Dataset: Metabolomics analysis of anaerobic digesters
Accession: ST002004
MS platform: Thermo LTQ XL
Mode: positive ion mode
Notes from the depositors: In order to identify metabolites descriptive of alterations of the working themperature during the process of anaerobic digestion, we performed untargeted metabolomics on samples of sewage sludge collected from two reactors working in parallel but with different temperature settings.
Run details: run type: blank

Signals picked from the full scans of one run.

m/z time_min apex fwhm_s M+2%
356.352 2.05 9.5e3 23 -
118.086 2.07 1.3e4 9 -
368.028 2.07 5.5e3 19 -
268.098 2.08 1.6e4 16 -
286.097 2.08 6.0e3 8 -
165.113 2.11 1.1e4 30 -
523.302 2.11 6.8e3 23 -
286.129 2.11 5.6e3 6 -
571.219 2.11 5.4e3 38 -
251.185 2.13 5.8e3 12 -
88.075 2.15 2.9e5 17 -
479.276 2.16 6.1e3 21 -
325.072 2.18 1.2e4 7 -
567.329 2.18 6.3e3 9 -
326.068 2.19 1.2e4 15 -
122.096 2.19 6.5e3 62 -
60.063 2.21 1.0e4 7 -
289.113 2.21 6.6e3 9 -
286.107 2.24 1.4e4 14 -
286.122 2.24 1.0e4 6 -
96.922 2.24 9.5e3 7 -
82.052 2.24 9.2e3 7 -
331.340 2.25 5.8e3 52 -
252.019 2.25 5.0e3 42 -
325.072 2.27 1.6e4 8 -
81.044 2.27 7.6e3 17 -
88.075 2.29 2.9e5 7 -
182.948 2.29 2.3e4 5 -
105.042 2.29 1.7e4 18 -
198.922 2.29 1.5e4 4 -
136.940 2.29 1.2e4 12 -
120.966 2.29 1.1e4 8 -
100.112 2.29 5.8e3 20 -
56.049 2.29 5.6e3 21 -
98.919 2.30 6.1e3 46 -
711.068 2.30 5.8e3 17 -
407.206 2.30 5.4e3 32 -
364.342 2.30 5.4e3 27 -
59.060 2.32 3.5e5 11 -
326.067 2.32 1.0e4 26 -
